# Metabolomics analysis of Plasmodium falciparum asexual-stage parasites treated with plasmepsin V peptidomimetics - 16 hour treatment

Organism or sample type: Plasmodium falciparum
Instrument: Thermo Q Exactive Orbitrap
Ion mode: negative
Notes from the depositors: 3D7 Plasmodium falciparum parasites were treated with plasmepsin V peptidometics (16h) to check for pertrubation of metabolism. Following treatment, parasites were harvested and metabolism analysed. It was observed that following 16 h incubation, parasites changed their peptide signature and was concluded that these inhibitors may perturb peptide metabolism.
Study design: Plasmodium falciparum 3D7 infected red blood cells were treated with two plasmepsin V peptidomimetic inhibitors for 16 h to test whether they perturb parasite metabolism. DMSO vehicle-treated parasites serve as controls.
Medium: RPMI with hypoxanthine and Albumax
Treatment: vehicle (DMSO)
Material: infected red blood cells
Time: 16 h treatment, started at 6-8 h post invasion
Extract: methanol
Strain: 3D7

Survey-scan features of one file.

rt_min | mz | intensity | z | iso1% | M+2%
31.18 | 730.784 | 4.8e4 | - | - | -
31.20 | 738.113 | 5.6e4 | - | - | -
31.23 | 769.773 | 6.8e4 | - | - | -
31.24 | 873.380 | 8.9e4 | - | - | -
31.28 | 758.772 | 8.2e4 | - | - | -
31.29 | 895.371 | 8.0e4 | - | - | -
31.29 | 212.075 | 4.9e4 | - | - | -
31.33 | 719.097 | 4.8e4 | - | - | -
31.34 | 746.754 | 7.8e4 | - | - | -
31.34 | 898.209 | 6.3e4 | - | - | -
31.34 | 325.904 | 5.3e4 | - | - | -
31.34 | 527.337 | 5.0e4 | - | - | -
31.37 | 966.013 | 5.0e4 | - | - | -
31.39 | 1056.652 | 5.3e4 | - | - | -
31.39 | 697.109 | 4.7e4 | - | - | -
31.41 | 789.785 | 4.8e4 | - | - | -
31.42 | 683.819 | 7.0e4 | - | - | -
31.42 | 661.452 | 5.5e4 | - | - | -
31.44 | 919.701 | 5.2e4 | - | - | -
31.46 | 381.203 | 5.5e4 | - | - | -
31.47 | 227.167 | 5.3e4 | - | - | -
31.49 | 599.833 | 6.6e4 | - | - | -
31.49 | 630.835 | 5.7e4 | - | - | -
31.49 | 100.974 | 5.3e4 | - | - | -
31.49 | 714.818 | 5.1e4 | - | - | -
31.50 | 906.737 | 5.8e4 | - | - | -
31.50 | 524.869 | 4.8e4 | - | - | -
31.52 | 100.978 | 5.6e4 | - | - | -
31.54 | 855.729 | 7.8e4 | - | - | -
31.54 | 800.772 | 7.0e4 | - | - | -
31.54 | 580.815 | 5.9e4 | - | - | -
31.57 | 442.863 | 7.5e4 | - | - | -
31.57 | 188.906 | 4.7e4 | - | - | -
31.58 | 485.853 | 6.2e4 | - | - | -
31.62 | 557.294 | 5.7e4 | - | - | -
31.62 | 686.782 | 5.5e4 | - | - | -
31.63 | 1071.978 | 6.1e4 | - | - | -
31.63 | 1085.310 | 5.1e4 | - | - | -
31.63 | 820.782 | 5.1e4 | - | - | -
31.68 | 648.119 | 5.5e4 | - | - | -
31.72 | 739.761 | 6.5e4 | - | - | -
31.72 | 188.957 | 5.9e4 | - | - | -
31.72 | 297.153 | 5.2e4 | - | - | -
31.73 | 717.446 | 4.8e4 | - | - | -
31.75 | 325.904 | 5.8e4 | - | - | -
31.75 | 860.382 | 5.3e4 | - | - | -
31.76 | 719.264 | 9.0e4 | - | - | -
31.76 | 838.061 | 8.3e4 | - | - | -
31.78 | 238.109 | 4.9e4 | - | - | -
31.80 | 992.691 | 5.2e4 | - | - | -
31.81 | 686.782 | 6.3e4 | - | - | -
31.81 | 683.772 | 4.8e4 | - | - | -
31.84 | 122.951 | 5.0e4 | - | - | -
31.84 | 188.911 | 4.7e4 | - | - | -
31.88 | 1049.985 | 5.3e4 | - | - | -
31.89 | 666.781 | 7.5e4 | - | - | -
31.89 | 100.998 | 4.9e4 | - | - | -
31.91 | 724.774 | 5.1e4 | - | - | -
31.94 | 1001.336 | 7.1e4 | - | - | -
